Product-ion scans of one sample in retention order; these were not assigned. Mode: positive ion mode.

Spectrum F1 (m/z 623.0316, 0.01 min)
mass         int
=========================
393.9709     22
413.9767     14
415.9725     14
455.9868     20
475.9936     23
477.9886     38
540.0056     98
541.0098     12
558.0159     33
623.0319     100

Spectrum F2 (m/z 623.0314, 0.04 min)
mass         int
=========================
393.9702     20
413.9774     13
415.9723     13
455.9869     18
475.9935     22
477.9899     37
540.0058     96
541.0084     11
558.0170     31
623.0320     100

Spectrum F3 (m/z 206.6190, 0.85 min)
mass         int
=========================
95.0577      7
101.0725     6
110.0716     100
130.0493     25
130.0849     8
147.1148     6
156.0742     14
166.0570     7
176.0826     6
176.1181     16

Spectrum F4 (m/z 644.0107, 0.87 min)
mass         int
=========================
177.0598     34
191.0756     100
192.0788     9
207.0479     12
226.9505     14
313.0352     10
327.0504     10
345.1477     13
359.1655     12
644.0112     15

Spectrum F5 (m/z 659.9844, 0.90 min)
mass         int
=========================
177.0596     35
191.0757     100
207.0503     15
226.9509     26
242.9262     11
313.0350     15
327.0502     24
345.1473     9
359.1664     15
413.1342     12

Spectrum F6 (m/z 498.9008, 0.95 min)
mass         int
=========================
158.9634     100
177.0615     13
191.0761     46
192.0792     8
207.0501     4
226.9514     90

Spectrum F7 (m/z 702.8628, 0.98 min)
mass         int
=========================
158.9631     19
191.0759     10
226.9508     100
294.9376     4
327.0500     4
362.9254     12
430.9125     6

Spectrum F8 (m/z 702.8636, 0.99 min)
mass         int
=========================
158.9629     22
191.0761     8
226.9508     100
362.9257     11
430.9161     4

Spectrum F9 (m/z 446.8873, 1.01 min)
mass         int
=========================
106.9498     24
129.1024     8
158.9632     20
174.9375     24
177.0605     100
191.0764     58
192.0815     6
214.0060     7
226.9494     11
242.9251     24

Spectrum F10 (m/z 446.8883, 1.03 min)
mass         int
=========================
129.1018     100
134.0179     21
177.0226     19
191.0758     12
201.0855     28
228.1724     31
240.1341     15
286.1377     11
347.1918     31
357.2109     13

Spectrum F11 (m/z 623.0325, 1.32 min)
mass         int
=========================
393.9707     18
413.9766     13
415.9736     13
455.9867     17
475.9937     21
477.9886     38
540.0052     93
541.0089     12
558.0165     36
623.0315     100

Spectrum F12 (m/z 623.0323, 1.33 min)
mass         int
=========================
331.9536     12
393.9705     21
413.9774     16
415.9722     15
455.9862     20
475.9949     22
477.9889     38
540.0058     100
558.0165     30
623.0321     91

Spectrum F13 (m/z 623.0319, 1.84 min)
mass         int
=========================
393.9697     21
413.9770     13
415.9728     13
455.9873     16
475.9948     19
477.9893     35
540.0059     96
541.0103     11
558.0173     35
623.0313     100

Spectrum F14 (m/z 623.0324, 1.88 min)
mass         int
=========================
393.9698     19
413.9766     12
415.9716     14
455.9861     18
475.9933     22
477.9894     34
540.0058     96
541.0090     12
558.0162     32
623.0314     100

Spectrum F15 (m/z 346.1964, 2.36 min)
mass         int
=========================
110.0711     100
116.0689     23
129.1008     34
130.0820     22
136.0602     32
181.0980     24
185.1635     100
201.1235     31
227.0995     30
233.1124     20

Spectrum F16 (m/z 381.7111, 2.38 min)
mass         int
=========================
119.0487     7
129.1013     29
136.0748     100
137.0783     8
147.0435     11
181.0967     15
215.1380     36
239.1141     8
239.1499     20
240.1341     19

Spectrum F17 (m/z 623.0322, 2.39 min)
mass         int
=========================
331.9534     13
393.9711     20
413.9763     12
455.9880     17
475.9933     19
477.9891     36
540.0062     98
541.0094     12
558.0172     31
623.0318     100

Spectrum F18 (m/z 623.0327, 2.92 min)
mass         int
=========================
393.9692     21
413.9779     10
415.9716     15
455.9868     19
475.9931     19
477.9889     38
540.0056     99
541.0086     12
558.0149     32
623.0312     100

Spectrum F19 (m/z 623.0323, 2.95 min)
mass         int
=========================
393.9694     19
413.9759     12
415.9731     14
455.9875     19
475.9922     21
477.9882     37
540.0056     100
541.0089     13
558.0161     35
623.0323     100

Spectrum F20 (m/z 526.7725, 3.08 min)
mass         int
=========================
110.0699     19
203.1017     100
223.1546     35
226.1182     31
244.1651     22
251.1506     26
341.2171     46
361.1985     14
379.2085     10
430.2290     30

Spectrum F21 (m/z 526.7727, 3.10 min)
mass         int
=========================
110.0708     22
203.1022     100
223.1552     34
226.1181     35
244.1654     16
251.1506     20
323.1710     11
341.2181     32
361.1972     13
430.2289     33

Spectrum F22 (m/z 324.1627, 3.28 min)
mass         int
=========================
178.0889     4
183.1479     9
200.1498     11
210.0877     6
213.0861     8
229.1541     10
255.1092     5
271.1505     6
272.1349     100
273.1374     14

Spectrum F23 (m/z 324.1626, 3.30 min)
mass         int
=========================
178.0897     6
183.1478     8
200.1491     8
210.0885     8
213.0867     8
229.1538     9
255.1089     6
271.1506     5
272.1346     100
273.1378     13

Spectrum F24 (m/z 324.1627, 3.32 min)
mass         int
=========================
178.0891     7
183.1482     6
200.1497     9
210.0890     9
213.0866     9
229.1543     9
255.1080     6
271.1504     6
272.1349     100
273.1374     14

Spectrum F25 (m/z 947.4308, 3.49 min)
mass         int
=========================
369.1742     18
387.1865     19
603.2971     55
604.3011     13
630.2695     13
695.3000     18
713.3096     36
731.3210     78
732.3222     27
947.4307     100

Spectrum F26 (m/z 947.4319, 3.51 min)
mass         int
=========================
217.1183     19
244.1288     19
369.1767     24
387.1854     22
603.2977     56
695.3008     18
713.3096     41
731.3193     80
732.3231     37
947.4324     100

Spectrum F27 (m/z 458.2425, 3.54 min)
mass         int
=========================
129.1013     13
203.1018     100
204.1048     9
239.1500     8
240.1339     14
242.1496     13
244.1288     15
245.0770     6
373.1704     11
444.2438     10

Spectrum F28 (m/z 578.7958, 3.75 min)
mass         int
=========================
187.1072     13
217.1177     100
218.1208     12
312.1542     13
314.1707     10
330.1662     21
401.2395     9
469.2040     9
576.2870     9
578.7953     19

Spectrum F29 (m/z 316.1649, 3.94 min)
mass         int
=========================
183.1231     7
200.1496     12
213.0860     11
227.1127     7
229.1539     9
255.1084     8
272.1347     100
273.1377     13
314.1587     5

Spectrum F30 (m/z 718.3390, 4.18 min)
mass         int
=========================
110.0706     19
116.0692     10
245.0754     12
253.1293     14
341.1819     14
428.2130     100
457.1568     16
586.1976     9
660.8071     13
718.3388     66

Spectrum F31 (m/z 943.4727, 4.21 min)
mass         int
=========================
284.1240     44
369.2135     19
397.2060     59
496.2775     29
610.3189     16
625.3188     20
709.3901     13
730.3623     100
731.3644     32
943.4741     39

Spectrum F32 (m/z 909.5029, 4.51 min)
mass         int
=========================
226.1182     48
229.1529     19
230.1138     23
339.2012     37
468.2443     78
581.3288     79
582.3303     23
680.3961     100
681.3992     35
909.5016     41

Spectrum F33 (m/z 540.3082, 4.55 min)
mass         int
=========================
155.1173     9
183.1116     9
200.1385     66
215.1381     100
216.1414     12
228.1337     12
308.1963     13
316.1863     7
409.2438     11
537.3021     11

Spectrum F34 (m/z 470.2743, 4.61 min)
mass         int
=========================
127.0855     8
155.0807     13
183.1470     6
215.1379     8
229.1541     100
230.1574     14
342.2007     6
382.2532     5
410.2497     15
467.2700     8

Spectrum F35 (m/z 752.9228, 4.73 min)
mass         int
=========================
215.1381     100
263.1386     27
340.1603     23
344.1809     34
453.2442     33
489.2335     50
588.3018     26
638.3490     25
653.3605     58
751.3642     77

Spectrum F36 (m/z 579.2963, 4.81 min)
mass         int
=========================
155.0810     5
167.0801     6
183.1488     7
185.1652     7
189.1220     5
212.1022     11
229.1541     100
230.1563     14
309.1439     8
534.2183     9

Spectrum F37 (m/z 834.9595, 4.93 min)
mass         int
=========================
136.0745     32
181.0959     22
229.1541     100
230.1128     22
292.1293     97
421.1713     77
422.1730     21
624.8785     24
730.3765     31
834.9597     75

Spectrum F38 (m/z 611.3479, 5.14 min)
mass         int
=========================
197.1273     15
229.1551     8
245.1132     100
246.1159     12
296.1960     20
342.1809     11
395.2632     10
455.2647     11
492.3163     6
583.3213     17

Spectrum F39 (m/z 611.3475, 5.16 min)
mass         int
=========================
197.1279     18
199.1421     29
227.1030     18
229.1545     14
245.1130     100
296.1954     22
342.1808     18
344.1808     35
455.2641     15
583.3219     31

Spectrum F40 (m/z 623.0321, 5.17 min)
mass         int
=========================
393.9713     18
413.9766     13
415.9719     13
455.9875     22
475.9934     19
477.9899     37
540.0051     99
541.0092     13
558.0169     35
623.0314     100

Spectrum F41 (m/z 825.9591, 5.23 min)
mass         int
=========================
227.1021     26
229.1549     22
230.1149     25
244.1284     34
344.1807     100
345.1839     20
583.3246     34
707.4116     22
725.4170     44
726.4163     23

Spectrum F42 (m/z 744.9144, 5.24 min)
mass         int
=========================
169.1325     38
229.1537     100
230.1573     13
338.1338     32
409.2069     38
437.2018     68
438.2057     17
550.2861     22
624.8762     12
625.3764     12

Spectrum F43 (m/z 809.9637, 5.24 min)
mass         int
=========================
263.1385     16
360.1905     100
361.1935     22
459.2595     5

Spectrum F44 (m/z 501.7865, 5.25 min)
mass         int
=========================
136.0748     31
155.0816     26
185.1649     49
203.1037     13
213.1591     27
217.1331     29
229.1540     100
245.1268     37
286.1750     22
383.2277     37

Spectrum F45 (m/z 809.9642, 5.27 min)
mass         int
=========================
263.1382     15
360.1910     100
361.1947     23
459.2608     4

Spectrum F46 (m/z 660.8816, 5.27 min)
mass         int
=========================
185.0918     16
197.1280     17
199.1073     16
227.1017     38
296.1967     26
332.1450     100
333.1483     31
344.1811     83
395.2643     15
583.3234     23

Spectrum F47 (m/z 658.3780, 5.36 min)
mass         int
=========================
185.0914     18
235.0929     10
245.1127     100
246.1169     13
332.1447     97
333.1469     18
342.1786     19
455.2644     17
583.3216     32
584.3264     12

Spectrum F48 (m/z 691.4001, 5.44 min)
mass         int
=========================
215.1382     100
227.1020     27
272.1599     66
342.1800     18
344.1805     58
385.2422     21
393.2481     41
421.2443     34
478.2661     64
583.3231     51

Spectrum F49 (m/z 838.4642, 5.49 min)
mass         int
=========================
169.1322     33
215.1381     100
272.1600     47
338.1342     28
385.2448     47
409.2076     38
437.2022     90
550.2853     39
581.3635     27
607.3084     29

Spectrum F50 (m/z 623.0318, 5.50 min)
mass         int
=========================
393.9694     19
413.9767     13
415.9709     14
455.9866     16
475.9930     19
477.9893     35
540.0062     90
541.0085     11
558.0162     30
623.0311     100

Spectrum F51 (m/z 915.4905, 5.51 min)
mass         int
=========================
229.1545     30
245.1153     18
261.1602     19
286.1779     10
289.1548     37
383.2283     100
384.2311     21
386.2063     13
627.3488     27
628.3513     11

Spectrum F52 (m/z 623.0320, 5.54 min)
mass         int
=========================
393.9698     20
413.9753     13
415.9724     15
455.9869     20
475.9930     26
477.9897     36
540.0056     96
541.0090     13
558.0163     32
623.0308     100

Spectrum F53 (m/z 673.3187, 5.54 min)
mass         int
=========================
147.0755     19
227.1037     9
229.1553     7
244.1284     100
245.1322     12
267.1330     27
268.1339     5

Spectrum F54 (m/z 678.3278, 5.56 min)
mass         int
=========================
167.0803     8
199.0697     19
212.1026     16
229.1540     100
244.1286     17
245.1319     10
270.1083     9
440.2479     18
534.2209     17
647.3023     11

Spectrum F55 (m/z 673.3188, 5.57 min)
mass         int
=========================
147.0755     14
227.1019     6
244.1286     100
245.1308     11
267.1328     27
268.1372     4

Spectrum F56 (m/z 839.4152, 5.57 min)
mass         int
=========================
229.1547     16
245.1134     16
284.1237     100
285.1269     16
369.2125     21
397.2076     62
398.2096     14
496.2751     22
643.3282     60
644.3309     22

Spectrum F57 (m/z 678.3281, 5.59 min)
mass         int
=========================
199.0697     12
212.1014     14
229.1535     100
230.1132     16
230.1588     14
244.1283     59
245.1296     33
246.1336     11
440.2455     11
534.2162     17

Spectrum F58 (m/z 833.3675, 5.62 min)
mass         int
=========================
136.0748     17
185.0919     12
225.1227     10
229.1544     16
260.1239     100
261.1284     12
340.1502     31
383.1929     18
411.1869     52
412.1884     11

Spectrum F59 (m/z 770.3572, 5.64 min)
mass         int
=========================
213.0847     8
215.1367     7
229.1553     8
230.1129     100
231.1153     10
244.1289     9
312.1898     9
329.0964     26
414.1854     9
442.1797     29

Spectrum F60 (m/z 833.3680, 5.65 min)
mass         int
=========================
215.1380     13
229.1540     33
244.1269     15
245.1169     11
260.1228     100
261.1250     18
326.2098     14
340.1492     30
383.1894     19
411.1880     35

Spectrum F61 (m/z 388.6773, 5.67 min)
mass         int
=========================
136.0745     71
159.0746     7
185.0910     11
197.1277     87
198.1326     10
203.1021     100
225.1223     46
312.1547     7
340.1493     44
341.1547     8

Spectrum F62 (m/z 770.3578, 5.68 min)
mass         int
=========================
203.1026     9
213.0859     8
230.1133     100
231.1167     11
244.1308     6
329.0983     26
340.1480     7
411.1866     7
442.1820     28
443.1854     7

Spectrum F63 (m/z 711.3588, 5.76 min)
mass         int
=========================
229.1543     39
230.1138     16
244.1290     31
323.1690     26
331.1607     30
428.2125     100
429.2177     25
673.3371     21
698.3874     19
709.3162     49

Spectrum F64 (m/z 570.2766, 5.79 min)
mass         int
=========================
155.0838     7
198.0866     12
202.1055     6
213.0872     17
214.1066     6
217.1313     7
229.1546     41
230.1130     100
231.1179     15
274.1551     6

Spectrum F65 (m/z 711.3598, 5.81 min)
mass         int
=========================
229.1548     39
230.1127     14
245.1155     15
323.1704     21
331.1606     26
428.2128     100
429.2148     25
673.3356     20
698.3829     18
709.3141     37

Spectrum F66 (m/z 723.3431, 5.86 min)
mass         int
=========================
212.1024     22
229.1543     100
230.1576     11
289.1023     17
360.1398     16
440.2497     33
441.2537     7
534.2186     15
535.2241     7
723.3325     14

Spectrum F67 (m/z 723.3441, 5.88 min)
mass         int
=========================
212.1029     20
229.1542     100
230.1577     13
289.1033     17
343.1967     6
360.1403     15
440.2496     34
441.2512     7
534.2192     23
647.3047     6

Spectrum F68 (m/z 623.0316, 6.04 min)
mass         int
=========================
393.9702     23
413.9768     17
415.9715     15
455.9850     18
475.9935     21
477.9886     38
540.0052     100
541.0081     14
558.0167     33
623.0310     100

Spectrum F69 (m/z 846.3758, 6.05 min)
mass         int
=========================
217.0814     42
229.1537     33
234.1084     55
245.1147     48
344.1825     27
595.2714     44
670.3426     100
671.3379     38
693.2496     54
757.3759     38

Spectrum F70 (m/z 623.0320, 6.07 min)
mass         int
=========================
393.9693     21
413.9785     13
415.9729     12
455.9884     18
475.9942     21
477.9892     39
540.0060     100
541.0099     12
558.0161     32
623.0317     97

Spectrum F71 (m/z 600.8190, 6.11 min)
mass         int
=========================
183.1480     36
211.1425     59
229.1540     52
245.1377     100
246.1400     28
273.1352     40
275.1122     24
326.2057     28
360.1903     31
383.2292     70

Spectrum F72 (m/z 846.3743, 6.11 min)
mass         int
=========================
224.1244     68
229.1523     42
234.1068     41
244.1306     38
245.1119     100
595.2703     42
670.3388     95
671.3478     36
693.2552     38
757.3768     32

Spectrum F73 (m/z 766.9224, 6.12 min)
mass         int
=========================
227.1029     30
344.1812     100
381.2133     31
409.2071     79
480.2795     25
508.2763     94
509.2776     30
583.3242     65
584.3253     23
607.3433     31

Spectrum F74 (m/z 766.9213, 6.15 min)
mass         int
=========================
227.1015     38
229.1555     28
244.1280     33
344.1804     100
381.2124     26
409.2084     73
508.2755     82
583.3240     69
584.3251     29
607.3420     41

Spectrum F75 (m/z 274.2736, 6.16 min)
mass         int
=========================
106.0872     4
156.0768     4
168.0818     3
184.0755     11
202.0826     6
230.1380     4
230.2442     7
256.2644     22
257.2662     4
274.2741     100

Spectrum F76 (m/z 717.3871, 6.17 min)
mass         int
=========================
229.1542     16
245.0764     26
245.1133     100
381.2109     22
409.2068     43
455.2645     16
457.1575     24
508.2748     45
583.3218     44
584.3249     16

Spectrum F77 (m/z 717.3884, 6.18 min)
mass         int
=========================
229.1539     14
245.0767     27
245.1124     100
381.2133     22
409.2068     44
457.1566     23
508.2754     40
509.2787     14
583.3218     40
584.3257     14

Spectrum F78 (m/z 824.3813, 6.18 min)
mass         int
=========================
212.1012     25
229.1539     100
440.2486     52
441.2540     17
473.1643     16
491.1762     50
492.1817     15
534.2175     26
562.2141     29
647.3046     17

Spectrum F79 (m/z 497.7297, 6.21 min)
mass         int
=========================
116.0709     100
130.0484     14
136.0743     51
229.1539     49
233.1287     54
244.0934     17
248.0875     37
259.1813     14
359.1193     39
478.1896     23

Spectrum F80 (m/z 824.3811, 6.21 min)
mass         int
=========================
212.1016     24
229.1536     100
244.1274     18
300.1526     16
344.1794     15
440.2485     40
491.1765     44
534.2225     16
562.2157     29
647.3060     15

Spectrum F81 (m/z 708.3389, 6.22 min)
mass         int
=========================
212.1026     20
229.1543     100
241.0806     40
245.1122     44
259.0919     17
302.1339     15
330.1300     31
440.2496     31
534.2212     26
647.2997     10

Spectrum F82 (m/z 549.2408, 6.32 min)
mass         int
=========================
183.1497     10
229.1539     100
230.1586     12
241.0814     25
244.0924     23
244.1294     40
258.1090     10
355.1290     12
369.1389     20
501.1976     9

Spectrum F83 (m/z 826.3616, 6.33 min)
mass         int
=========================
201.1239     31
229.1173     28
229.1556     38
244.1263     31
300.1561     100
312.1535     58
330.1699     28
399.2251     31
428.1443     35
429.2294     30

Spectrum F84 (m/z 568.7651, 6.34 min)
mass         int
=========================
169.0952     13
186.1225     100
201.1229     42
214.1180     20
284.1233     73
285.1262     14
312.1548     30
369.2121     26
397.2089     40
496.2769     15

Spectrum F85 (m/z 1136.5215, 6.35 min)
mass         int
=========================
397.2054     38
496.2773     30
610.3194     26
709.3874     29
825.4382     47
826.4367     27
923.4105     85
924.4199     34
1038.5449    24
1136.5260    100

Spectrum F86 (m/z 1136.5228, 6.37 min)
mass         int
=========================
284.1228     20
397.2081     37
496.2781     21
610.3176     26
825.4353     54
826.4349     26
923.4125     86
924.4094     34
1038.5441    24
1136.5231    100

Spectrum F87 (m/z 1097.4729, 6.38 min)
mass         int
=========================
229.1536     58
245.1101     34
344.1804     39
357.2094     35
369.1411     39
501.1967     67
612.2258     100
741.2713     99
742.2712     38
869.3246     80

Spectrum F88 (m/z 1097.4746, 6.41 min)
mass         int
=========================
229.1549     68
339.1998     34
357.2149     46
369.1366     43
501.1933     70
612.2224     100
741.2645     86
742.2689     31
869.3226     85
870.3281     34

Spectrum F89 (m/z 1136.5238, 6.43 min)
mass         int
=========================
284.1243     22
397.2076     32
496.2758     25
709.3858     21
825.4337     56
826.4360     29
923.4106     99
924.4150     45
1038.5497    25
1136.5216    100

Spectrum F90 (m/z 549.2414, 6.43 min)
mass         int
=========================
195.0763     9
229.1539     100
230.1565     10
241.0817     23
244.0907     21
258.1088     19
355.1269     13
369.1405     21
373.1364     11
501.1968     9

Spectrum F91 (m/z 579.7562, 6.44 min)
mass         int
=========================
169.0971     12
186.1228     100
187.1227     8
199.1075     7
201.1236     7
214.1188     15
229.1558     10
284.1235     16
397.2076     10
455.2611     9

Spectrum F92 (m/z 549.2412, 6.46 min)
mass         int
=========================
229.1547     100
230.1589     13
241.0819     25
244.0942     20
355.1250     13
369.1429     22
420.1505     13
438.1632     15
501.1937     13
533.2350     14

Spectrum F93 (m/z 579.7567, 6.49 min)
mass         int
=========================
141.1012     8
169.0955     12
186.1234     100
187.1268     16
201.1210     15
214.1161     20
229.1543     8
284.1233     23
369.2124     8
397.2047     13

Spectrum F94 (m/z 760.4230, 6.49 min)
mass         int
=========================
147.0750     9
227.1010     9
229.1544     14
244.1287     100
265.1897     14
293.1851     37
321.1810     33
344.1778     9
418.2335     19
517.3000     9

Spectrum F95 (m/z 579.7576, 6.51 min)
mass         int
=========================
141.1004     13
169.0961     17
186.1230     100
201.1223     12
214.1179     21
229.1555     8
284.1246     25
312.1550     8
369.2116     9
397.2110     12

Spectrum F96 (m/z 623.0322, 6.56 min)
mass         int
=========================
331.9545     12
393.9703     21
413.9754     14
415.9719     14
455.9875     19
475.9949     25
477.9892     41
540.0058     99
558.0165     36
623.0309     100

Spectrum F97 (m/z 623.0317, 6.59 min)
mass         int
=========================
393.9712     21
413.9763     12
415.9729     16
455.9870     18
475.9926     23
477.9887     36
540.0055     96
541.0075     11
558.0163     29
623.0312     100

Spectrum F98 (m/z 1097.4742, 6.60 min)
mass         int
=========================
229.1547     26
337.2231     41
365.2176     87
366.2217     20
501.1898     27
594.3242     100
595.3260     25
612.2252     40
741.2668     32
869.3300     34

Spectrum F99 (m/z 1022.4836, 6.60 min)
mass         int
=========================
383.1955     17
397.2064     19
468.2810     17
496.2757     43
497.2781     16
595.3439     21
596.3495     13
924.4998     44
925.5094     18
1022.4807    100

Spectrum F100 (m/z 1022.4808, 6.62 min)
mass         int
=========================
245.1151     17
284.1223     18
383.1935     27
397.2097     22
468.2835     21
496.2748     49
595.3427     31
924.5057     44
925.5089     23
1022.4788    100

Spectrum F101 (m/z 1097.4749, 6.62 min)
mass         int
=========================
229.1548     16
230.1124     21
337.2227     48
365.2169     70
501.1954     14
594.3242     100
595.3250     24
612.2250     20
741.2662     15
869.3311     15

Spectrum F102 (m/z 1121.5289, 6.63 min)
mass         int
=========================
229.1546     7
245.1167     5
337.2204     9
365.2212     14
594.3256     19
595.3267     13
596.3275     8
1104.4923    6
1119.4569    14
1121.5250    100

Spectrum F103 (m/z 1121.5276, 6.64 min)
mass         int
=========================
230.1152     15
344.1813     10
365.2153     18
583.3239     9
594.3272     26
595.3260     13
926.4894     9
1104.5193    10
1119.4498    18
1121.5291    100

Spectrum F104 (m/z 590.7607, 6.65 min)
mass         int
=========================
148.0594     21
152.0571     21
155.0793     17
215.1377     60
229.1546     38
243.1343     100
244.1295     51
259.0882     17
352.1653     18
356.2211     45

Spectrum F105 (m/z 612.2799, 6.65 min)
mass         int
=========================
116.0717     19
147.0752     28
186.1233     100
227.1028     26
229.0956     18
229.1553     81
230.1125     25
244.1278     90
284.1195     38
397.2054     23

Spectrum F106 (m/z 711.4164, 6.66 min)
mass         int
=========================
211.1457     17
215.1379     14
229.1541     100
230.1105     22
244.1308     17
245.1384     86
246.1406     21
273.1326     59
274.1361     20
370.1862     17

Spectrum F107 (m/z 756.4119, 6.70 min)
mass         int
=========================
176.0378     13
201.1236     11
215.1373     11
227.1069     12
229.1189     13
229.1527     22
244.1277     17
267.1344     21
344.1809     100
345.1838     15

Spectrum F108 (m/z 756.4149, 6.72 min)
mass         int
=========================
176.0377     21
227.1022     27
229.1201     17
229.1527     16
244.1292     20
247.0739     16
267.1335     29
344.1811     100
345.1848     25
490.1602     14

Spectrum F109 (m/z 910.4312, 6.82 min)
mass         int
=========================
203.1047     3
229.1545     8
230.1530     3
244.1283     4
245.1103     3
383.2266     6
405.2097     5
797.3500     9
798.3553     5
910.4293     100

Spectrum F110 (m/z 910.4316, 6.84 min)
mass         int
=========================
203.1031     7
227.1036     5
229.1547     7
230.1172     5
244.1275     11
245.1134     7
261.1280     3
411.1815     5
797.3439     7
910.4303     100

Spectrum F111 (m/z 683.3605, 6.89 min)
mass         int
=========================
213.0866     8
230.1127     100
231.1164     10
327.1908     5
355.1867     11

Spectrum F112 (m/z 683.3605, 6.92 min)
mass         int
=========================
213.0865     10
230.1133     100
231.1157     11
355.1855     11

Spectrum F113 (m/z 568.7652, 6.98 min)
mass         int
=========================
186.1235     100
201.1220     46
214.1161     27
229.1524     25
230.1132     36
244.1283     28
284.1235     63
312.1564     19
369.2124     18
397.2089     38

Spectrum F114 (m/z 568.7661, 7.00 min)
mass         int
=========================
186.1221     79
187.1080     24
201.1241     47
214.1176     26
215.1353     19
229.1505     24
284.1252     100
312.1530     39
369.2142     22
397.2090     40

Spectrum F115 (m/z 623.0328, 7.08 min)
mass         int
=========================
331.9549     13
393.9706     20
413.9767     13
415.9723     14
455.9873     16
475.9931     27
477.9897     39
540.0063     100
558.0179     31
623.0314     94

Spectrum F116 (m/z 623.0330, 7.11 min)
mass         int
=========================
331.9550     11
393.9704     19
413.9759     14
415.9710     14
455.9871     16
475.9923     24
477.9900     33
540.0052     92
558.0170     30
623.0312     100

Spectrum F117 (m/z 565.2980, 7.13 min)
mass         int
=========================
193.0959     73
213.0877     20
221.0926     38
226.1196     51
230.1128     100
231.1148     16
265.1291     12
284.1254     15
446.2039     14
468.2464     25

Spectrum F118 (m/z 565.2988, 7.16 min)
mass         int
=========================
186.1209     10
193.0979     60
213.0867     12
221.0914     41
226.1183     35
230.1138     100
244.1288     10
339.2015     15
446.2069     11
468.2417     18

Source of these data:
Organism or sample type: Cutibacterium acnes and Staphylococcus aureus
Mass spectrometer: maXis
Study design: Cutibacterium acnes and Staphylococcus aureus skin bacteria were grown alone and together in BHI medium under anaerobic conditions for several days. Culture supernatants were profiled by LC-MS/MS to find metabolites changed by coculture, alongside medium and analysis blanks.
Material: culture supernatant
Medium: BHI broth, anaerobic
Treatment: coculture
Time: day 10
Extract: methanol-water (4:1)
Strain: KPA171202 and JE2
Study: C.acnes and S.aureus BHI coculture
